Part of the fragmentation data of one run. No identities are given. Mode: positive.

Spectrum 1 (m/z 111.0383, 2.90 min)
MZ: [77.998,79.016,88.024,96.010,99.012,100.033,109.037,111.041]
rel: [63,77,77,88,100,65,50,71]

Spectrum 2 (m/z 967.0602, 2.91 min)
MZ: [132.123,239.122,301.123,403.140,405.122,472.816,678.989,681.114,686.151,768.047,819.079,922.010,922.121,924.029]
rel: [33,29,25,25,27,35,26,22,28,22,25,100,30,29]

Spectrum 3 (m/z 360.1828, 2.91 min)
MZ: [163.077,164.075,165.093,181.085,193.047,229.119,241.063,245.095,246.102,293.882,301.106,309.215,324.887,343.179]
rel: [100,39,46,40,41,53,37,41,41,45,39,48,48,38]

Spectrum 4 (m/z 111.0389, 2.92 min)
MZ: [92.984,99.017,108.018]
rel: [74,100,22]

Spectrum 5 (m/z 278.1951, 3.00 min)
MZ: [125.100,144.070,149.020,155.082,171.109,178.088,186.030,203.085,218.109,227.129,241.134,245.138,262.144,278.195]
rel: [57,28,38,29,35,40,40,35,27,100,29,53,30,51]

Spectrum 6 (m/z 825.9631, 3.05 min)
MZ: [188.964,223.096,252.941,261.903,327.116,357.094,358.881,393.097,471.909,642.664,693.959,696.023,824.025,825.968]
rel: [22,26,20,21,24,18,19,17,21,21,17,17,19,100]

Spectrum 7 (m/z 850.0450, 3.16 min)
MZ: [315.938,351.195,468.138,509.199,523.965,543.992,545.235,603.203,675.981,807.993,808.831,810.051,822.383,850.045]
rel: [17,20,17,17,20,18,19,27,20,100,17,18,16,56]

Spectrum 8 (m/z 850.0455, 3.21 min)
MZ: [181.050,205.049,233.075,317.934,359.936,475.094,493.101,543.975,655.967,663.216,675.967,807.999,809.015,850.040]
rel: [15,14,17,14,14,18,15,16,18,14,17,100,17,37]

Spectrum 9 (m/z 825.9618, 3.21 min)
MZ: [174.076,205.046,371.063,395.207,395.236,398.730,421.134,489.141,641.206,647.546,663.190,726.227,822.024,825.973]
rel: [39,42,42,40,40,35,33,58,35,44,34,33,34,100]

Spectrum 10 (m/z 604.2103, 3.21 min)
MZ: [160.120,167.033,181.071,227.061,233.081,245.072,263.080,333.115,415.162,416.166,433.184,433.251,434.172,604.212]
rel: [19,18,20,23,19,50,73,20,100,41,28,18,18,50]

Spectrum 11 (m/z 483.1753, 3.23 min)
MZ: [99.043,151.043,189.120,239.132,245.067,256.122,267.139,292.809,356.204,383.169,408.068,429.205,481.230,483.174]
rel: [35,27,33,32,27,35,29,25,25,27,27,26,55,100]

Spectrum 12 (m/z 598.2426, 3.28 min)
MZ: [140.080,171.109,197.969,206.092,209.074,265.107,275.174,276.098,294.127,323.152,413.273,540.326,554.971,595.218]
rel: [45,48,55,47,44,100,58,44,45,45,55,55,44,72]

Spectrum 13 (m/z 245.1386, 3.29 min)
MZ: [97.065,114.099,121.103,131.081,133.101,163.112,181.129,191.104,191.181,209.124,227.138,228.917,229.206,245.142]
rel: [36,47,48,43,57,89,50,44,36,100,46,53,43,75]

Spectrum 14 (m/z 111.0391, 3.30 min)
MZ: [89.980,89.993,91.035,97.028,99.012]
rel: [85,36,39,100,36]

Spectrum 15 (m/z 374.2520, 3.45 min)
MZ: [97.063,139.056,145.047,151.993,188.003,190.078,214.982,217.138,230.158,234.090,272.010,297.211,344.680,374.253]
rel: [19,18,19,18,20,22,24,19,22,21,21,19,20,100]

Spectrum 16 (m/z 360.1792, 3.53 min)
MZ: [102.057,105.033,125.096,140.068,143.103,151.073,153.089,163.074,164.080,170.122,243.216,290.118,305.291,343.153]
rel: [33,41,33,39,36,32,31,100,40,35,29,28,46,34]

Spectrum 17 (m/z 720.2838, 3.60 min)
MZ: [127.037,137.059,157.068,181.049,181.082,182.057,189.095,325.086,343.099,343.144,344.163,494.163,615.034,649.952]
rel: [23,23,23,100,32,27,27,44,35,25,32,25,24,25]

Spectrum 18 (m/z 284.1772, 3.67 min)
MZ: [95.082,99.079,133.085,145.098,169.110,174.995,205.160,215.061,220.869,223.129,224.950,239.150,265.078,269.241]
rel: [98,80,68,95,70,86,61,89,71,100,96,91,93,70]

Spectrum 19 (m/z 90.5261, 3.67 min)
MZ: [88.023]
rel: [100]

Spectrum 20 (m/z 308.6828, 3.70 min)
MZ: [93.067,101.066,107.086,136.118,180.011,181.039,187.111,233.099,258.184,272.158,293.208,300.686,307.104,307.177]
rel: [59,52,100,57,52,51,51,57,60,53,66,73,62,60]

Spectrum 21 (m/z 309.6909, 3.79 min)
MZ: [97.104,103.054,116.018,145.069,156.071,173.099,180.136,205.163,237.119,259.172,275.174,285.196,290.213,301.687]
rel: [86,75,74,100,77,96,80,90,69,72,72,90,89,84]

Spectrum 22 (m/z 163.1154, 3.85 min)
MZ: [84.961,91.056,105.033,128.047,128.096,129.091,136.062,144.008,145.100,146.100,163.114]
rel: [47,31,38,22,52,40,35,48,38,38,100]

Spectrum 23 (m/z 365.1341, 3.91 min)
MZ: [96.028,101.068,108.080,145.102,260.903,287.156,287.197,289.144,293.211,303.193,305.210,329.833,348.324,365.136]
rel: [38,44,57,45,43,69,35,43,34,36,58,51,51,100]

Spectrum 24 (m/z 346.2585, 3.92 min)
MZ: [107.084,123.075,141.086,147.118,150.060,174.105,177.126,185.131,207.147,219.055,233.181,257.192,293.218,311.223]
rel: [49,49,61,58,55,63,57,50,62,54,50,54,60,100]

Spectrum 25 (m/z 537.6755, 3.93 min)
MZ: [133.086,152.081,195.054,211.097,240.930,265.169,296.173,299.078,311.060,311.228,315.077,339.199,358.971,439.742]
rel: [100,50,53,56,65,56,54,57,54,67,50,56,56,57]

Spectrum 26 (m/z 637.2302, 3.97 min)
MZ: [97.065,125.095,140.075,173.070,225.072,236.080,326.125,380.113,492.141,499.098,553.323,567.142,578.987,635.227]
rel: [81,93,89,84,83,69,70,100,87,69,84,83,73,87]

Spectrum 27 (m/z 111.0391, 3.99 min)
MZ: [74.973,79.017,87.001,87.029,88.026,89.023,97.030,108.933]
rel: [65,75,86,88,100,15,86,8]

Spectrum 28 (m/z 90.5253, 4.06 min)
MZ: [79.018,88.018]
rel: [55,100]

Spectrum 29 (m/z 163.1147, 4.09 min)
MZ: [105.033,106.040,120.980,125.995,127.095,135.007,138.990,143.991,145.102,150.080,160.077]
rel: [42,100,15,37,51,23,33,37,40,34,51]

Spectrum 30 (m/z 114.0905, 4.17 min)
MZ: [86.095,102.013,114.093]
rel: [24,5,100]

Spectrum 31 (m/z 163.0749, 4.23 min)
MZ: [105.033,105.925,126.996,146.057,160.072,163.078]
rel: [49,22,17,21,16,100]

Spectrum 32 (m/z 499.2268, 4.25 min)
MZ: [131.072,227.920,246.963,261.109,261.148,262.109,263.117,272.224,299.921,344.145,429.032,433.975,445.153,497.219]
rel: [20,16,21,100,15,39,15,15,16,17,17,17,20,17]

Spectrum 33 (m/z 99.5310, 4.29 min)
MZ: [79.016,88.007,88.022,97.028]
rel: [45,37,100,47]

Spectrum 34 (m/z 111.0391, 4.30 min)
MZ: [87.005,88.022,92.984,94.074,97.031,99.014]
rel: [97,100,100,45,92,91]

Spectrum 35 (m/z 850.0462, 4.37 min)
MZ: [91.053,209.080,267.996,325.891,451.949,452.067,514.123,523.960,640.212,675.983,693.987,807.995,808.994,850.040]
rel: [27,24,20,21,24,20,21,23,19,49,22,100,38,60]

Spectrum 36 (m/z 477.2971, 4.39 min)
MZ: [116.016,144.008,148.143,162.022,163.027,163.107,163.149,201.129,279.233,297.241,307.020,445.159,475.284,477.294]
rel: [85,82,47,100,57,46,53,45,95,67,54,46,84,94]

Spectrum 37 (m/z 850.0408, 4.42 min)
MZ: [227.137,227.962,292.888,329.970,349.190,376.201,400.940,452.947,493.311,528.269,557.254,603.381,808.004,809.002]
rel: [38,32,39,32,33,38,33,38,34,32,42,32,100,88]

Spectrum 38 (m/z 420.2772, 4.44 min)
MZ: [109.102,122.026,127.079,149.134,173.138,175.150,197.141,233.227,263.233,279.229,402.274,418.056,418.265,420.281]
rel: [63,37,37,34,43,42,36,34,55,49,45,34,38,100]

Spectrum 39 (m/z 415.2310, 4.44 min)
MZ: [119.088,135.122,139.077,167.102,177.116,179.143,227.121,277.083,279.229,317.212,331.062,354.185,355.256,397.265]
rel: [51,61,53,95,52,47,47,47,100,47,48,55,48,49]

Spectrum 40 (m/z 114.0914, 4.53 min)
MZ: [113.025,113.279,114.091]
rel: [8,13,100]

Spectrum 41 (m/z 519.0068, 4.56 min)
MZ: [95.084,102.066,126.023,221.141,238.954,298.175,308.178,416.314,459.196,464.270,480.176,498.495,499.334,517.306]
rel: [43,88,66,51,45,40,53,48,44,72,63,41,63,100]

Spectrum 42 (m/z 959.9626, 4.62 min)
MZ: [175.113,316.285,366.974,402.849,434.895,443.795,471.300,575.143,591.433,696.307,762.488,821.078,910.382,959.960]
rel: [41,49,36,45,46,59,36,35,39,42,43,53,39,100]

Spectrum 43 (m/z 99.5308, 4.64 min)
MZ: [79.019,90.529,96.007]
rel: [47,100,47]

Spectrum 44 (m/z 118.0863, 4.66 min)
MZ: [112.278,118.086]
rel: [26,100]

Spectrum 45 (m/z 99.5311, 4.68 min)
MZ: [99.003,99.093,99.531]
rel: [100,39,37]

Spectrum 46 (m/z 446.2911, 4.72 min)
MZ: [95.085,97.110,107.080,123.031,133.067,171.127,226.916,255.200,257.074,309.250,318.775,381.195,421.241,446.297]
rel: [34,33,34,43,33,43,34,33,34,36,37,37,40,100]

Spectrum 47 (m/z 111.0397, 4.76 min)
MZ: [87.003,88.019,96.879,97.030,97.988,100.013,101.122]
rel: [97,73,28,100,50,62,24]

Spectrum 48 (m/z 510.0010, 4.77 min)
MZ: [122.032,165.127,237.040,261.125,327.145,338.098,359.891,422.278,433.972,453.328,453.963,498.494,498.998,507.501]
rel: [48,52,75,46,43,43,46,47,56,45,55,100,64,51]

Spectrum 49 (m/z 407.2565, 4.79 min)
MZ: [101.034,114.063,121.040,139.051,237.086,238.070,246.308,309.089,355.264,356.261,368.865,373.227,405.253,407.254]
rel: [27,26,26,46,22,30,32,23,21,21,21,46,22,100]

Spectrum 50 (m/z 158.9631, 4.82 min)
MZ: [81.070,90.979,98.094,127.111,131.975,141.087]
rel: [21,51,6,23,41,100]

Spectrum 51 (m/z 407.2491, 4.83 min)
MZ: [107.068,109.097,139.050,221.114,223.063,235.161,242.937,262.128,269.218,287.123,353.209,366.989,373.296,407.254]
rel: [26,23,49,34,27,33,25,26,21,30,28,27,23,100]

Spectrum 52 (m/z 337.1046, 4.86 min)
MZ: [109.108,162.030,179.143,244.881,276.151,281.241,282.219,285.226,299.064,299.209,315.176,318.207,335.210,337.109]
rel: [25,30,29,30,31,33,27,33,30,27,29,30,36,100]

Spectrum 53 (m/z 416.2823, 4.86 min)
MZ: [77.006,94.033,121.933,135.046,135.076,159.121,181.125,203.178,211.131,275.167,305.156,351.124,375.134,416.280]
rel: [42,100,44,48,43,53,54,42,43,48,44,51,45,47]

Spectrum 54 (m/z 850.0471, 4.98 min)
MZ: [228.908,243.939,265.127,292.150,297.924,471.058,543.948,543.990,584.194,609.230,693.980,807.992,812.386,850.039]
rel: [21,16,18,20,17,19,16,17,17,19,19,100,16,35]

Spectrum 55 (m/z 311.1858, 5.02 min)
MZ: [113.063,117.072,125.096,153.053,191.107,199.059,209.121,233.075,237.112,237.162,239.153,249.990,257.182,275.203]
rel: [47,56,71,71,39,35,42,35,100,35,38,42,36,72]

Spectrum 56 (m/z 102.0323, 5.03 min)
MZ: [88.024,89.025,97.032]
rel: [58,32,100]

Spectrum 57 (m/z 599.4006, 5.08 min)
MZ: [153.085,185.047,275.193,284.042,299.838,311.198,312.209,329.203,329.270,330.277,341.245,347.216,553.118,587.273]
rel: [24,23,23,23,27,100,23,53,26,23,23,25,23,26]

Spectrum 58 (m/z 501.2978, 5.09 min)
MZ: [123.042,162.020,190.097,191.147,247.961,269.221,287.233,321.143,356.232,380.261,408.250,447.274,484.296,501.296]
rel: [24,38,21,20,22,24,21,23,21,35,21,21,24,100]

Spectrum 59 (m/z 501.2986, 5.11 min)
MZ: [80.949,130.057,145.012,210.113,211.097,245.189,259.195,331.232,338.222,367.301,385.067,481.283,483.313,501.299]
rel: [47,37,40,43,37,40,38,40,40,40,36,38,37,100]

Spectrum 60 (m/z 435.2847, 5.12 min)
MZ: [139.044,160.120,171.096,177.092,221.138,264.878,288.924,294.056,300.917,301.134,363.160,389.017,417.171,435.286]
rel: [35,46,35,39,32,37,33,38,35,38,32,40,33,100]

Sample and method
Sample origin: Homo sapiens
MS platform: maXis
Run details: material: skin swab, Armpit; method: C18 positive ESI, maXis Q-TOF; time: week 8; clinical group: healthy; treatment: personal products resumed
Data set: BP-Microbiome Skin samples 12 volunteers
